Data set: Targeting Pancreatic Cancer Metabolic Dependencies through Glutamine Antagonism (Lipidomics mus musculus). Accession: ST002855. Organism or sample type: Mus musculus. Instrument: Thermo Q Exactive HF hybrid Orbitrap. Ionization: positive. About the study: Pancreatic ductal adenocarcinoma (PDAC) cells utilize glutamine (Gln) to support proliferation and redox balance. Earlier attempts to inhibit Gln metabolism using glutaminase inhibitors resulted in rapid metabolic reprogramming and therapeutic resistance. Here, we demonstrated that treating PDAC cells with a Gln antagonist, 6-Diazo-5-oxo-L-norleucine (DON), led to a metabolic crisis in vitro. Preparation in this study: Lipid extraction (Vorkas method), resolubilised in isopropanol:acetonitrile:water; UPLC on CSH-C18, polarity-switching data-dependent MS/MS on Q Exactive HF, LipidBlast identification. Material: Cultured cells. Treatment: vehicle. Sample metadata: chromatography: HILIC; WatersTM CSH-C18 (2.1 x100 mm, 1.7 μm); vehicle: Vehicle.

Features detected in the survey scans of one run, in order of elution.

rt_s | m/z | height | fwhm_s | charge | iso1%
796 | 754.5151 | 4.6e4 | 10 | - | -
796 | 795.6083 | 3.8e4 | 7 | - | -
796 | 823.5184 | 3.7e4 | 8 | - | -
796 | 876.6585 | 2.2e4 | 5 | 1 | 68
796 | 520.4359 | 1.7e4 | 15 | - | -
796 | 945.5498 | 1.6e4 | 6 | - | -
797 | 704.5590 | 1.4e5 | 7 | 1 | 48
797 | 791.5680 | 9.4e4 | 6 | - | -
797 | 833.5538 | 9.0e4 | 6 | 1 | 34
797 | 774.6115 | 7.0e4 | 6 | - | -
797 | 762.5999 | 5.8e4 | 7 | 1 | 55
797 | 814.5587 | 4.5e4 | 5 | - | -
797 | 857.5986 | 4.5e4 | 5 | - | -
797 | 895.5433 | 3.2e4 | 7 | - | -
797 | 761.5788 | 2.0e4 | 8 | - | -
797 | 520.3114 | 2.0e4 | 21 | - | -
797 | 590.4261 | 1.8e4 | 12 | - | -
797 | 688.5269 | 1.6e4 | 6 | - | -
797 | 699.2559 | 1.6e4 | 18 | - | -
797 | 547.4008 | 1.4e4 | 27 | - | -
797 | 859.5660 | 1.3e4 | 6 | - | -
799 | 792.4911 | 1.2e5 | 7 | 1 | 64
799 | 799.5180 | 8.9e4 | 7 | 1 | 43
799 | 730.5146 | 8.3e4 | 6 | - | -
799 | 842.6374 | 6.4e4 | 7 | 1 | 53
799 | 824.6267 | 5.7e4 | 6 | - | -
799 | 818.6263 | 5.2e4 | 6 | - | -
799 | 877.4682 | 3.6e4 | 4 | - | -
799 | 796.5440 | 3.5e4 | 7 | - | -
799 | 726.5407 | 3.3e4 | 9 | 1 | 49
799 | 804.5300 | 3.0e4 | 6 | - | -
799 | 772.0726 | 2.5e4 | 6 | - | -
799 | 780.5899 | 2.4e4 | 7 | - | -
799 | 359.2400 | 1.5e4 | 33 | - | -
799 | 502.3736 | 1.4e4 | 23 | - | -
799 | 422.3380 | 1.3e4 | 15 | - | -
800 | 853.5286 | 8.3e4 | 9 | 1 | 53
800 | 784.5281 | 3.2e4 | 14 | - | -
800 | 892.5468 | 2.5e4 | 10 | - | -
800 | 860.6152 | 2.4e4 | 9 | 1 | 47
800 | 826.5097 | 2.3e4 | 9 | - | -
800 | 654.3321 | 1.3e4 | 22 | - | -
802 | 804.6218 | 1.2e5 | 7 | 1 | 47
802 | 736.5850 | 6.4e4 | 5 | 1 | 44
802 | 1029.4930 | 2.1e4 | 6 | - | -
802 | 462.2888 | 1.9e4 | 24 | - | -
802 | 519.4156 | 1.5e4 | 20 | - | -
803 | 698.5117 | 1.1e5 | 7 | 1 | 36
803 | 994.5217 | 8.0e4 | 7 | 1 | 59
803 | 903.5265 | 6.7e4 | 5 | 1 | 59
803 | 631.5661 | 6.1e4 | 7 | - | -
803 | 850.6428 | 5.6e4 | 5 | - | -
803 | 744.5805 | 4.8e4 | 8 | - | -
803 | 967.5015 | 2.3e4 | 5 | - | -
803 | 752.5560 | 2.1e4 | 5 | - | -
803 | 351.2503 | 2.1e4 | 268 | - | -
803 | 925.5166 | 2.0e4 | 5 | - | -
803 | 830.5450 | 1.3e4 | 8 | - | -
804 | 814.5719 | 1.4e5 | 9 | 1 | 51
804 | 730.5741 | 1.3e5 | 7 | 1 | 46
804 | 764.5566 | 8.4e4 | 8 | - | -
804 | 875.6003 | 3.3e4 | 10 | 1 | 50
804 | 897.5817 | 1.8e4 | 8 | - | -
806 | 461.3579 | 7.4e4 | 285 | - | -
806 | 818.5075 | 5.9e4 | 5 | - | -
806 | 788.6160 | 3.9e4 | 8 | 1 | 67
806 | 860.5055 | 2.2e4 | 13 | - | -
806 | 556.5296 | 1.9e4 | 16 | - | -
806 | 462.3422 | 1.4e4 | 15 | - | -
806 | 642.4404 | 1.3e4 | 10 | - | -
807 | 832.5816 | 1.5e5 | 8 | 1 | 51
807 | 796.5250 | 1.3e5 | 8 | 1 | 61
807 | 796.5863 | 1.2e5 | 5 | - | -
807 | 764.5195 | 6.5e4 | 7 | 1 | 35
807 | 879.5448 | 5.8e4 | 7 | 1 | 61
807 | 819.5120 | 5.0e4 | 8 | - | -
807 | 917.5603 | 3.3e4 | 5 | - | -
807 | 554.1757 | 2.5e4 | 25 | - | -
807 | 773.6184 | 2.4e4 | 8 | - | -
807 | 786.5016 | 2.2e4 | 5 | - | -
807 | 883.4914 | 2.2e4 | 8 | - | -
808 | 825.5334 | 1.7e5 | 9 | 1 | 51
808 | 403.3050 | 5.8e4 | 63 | 1 | 34
808 | 538.5192 | 5.2e4 | 11 | - | -
808 | 1050.7345 | 2.6e4 | 7 | - | -
808 | 596.5723 | 2.5e4 | 19 | - | -
808 | 482.4049 | 2.5e4 | 103 | - | -
808 | 420.2782 | 2.4e4 | 55 | - | -
808 | 533.4033 | 1.7e4 | 9 | - | -
810 | 818.6055 | 1.9e5 | 8 | 1 | 45
810 | 1436.1404 | 1.7e5 | 4 | - | -
810 | 1508.1253 | 1.3e5 | 4 | 1 | 79
810 | 780.6101 | 1.1e5 | 6 | 1 | 46
810 | 822.6002 | 1.0e5 | 6 | 1 | 51
810 | 774.6121 | 9.0e4 | 6 | 1 | 49
810 | 741.0582 | 7.5e4 | 7 | - | -
810 | 822.5596 | 6.7e4 | 9 | - | -
810 | 756.5901 | 6.4e4 | 11 | 1 | 74
810 | 868.6535 | 6.3e4 | 6 | 1 | 47
810 | 856.5040 | 4.4e4 | 7 | - | -
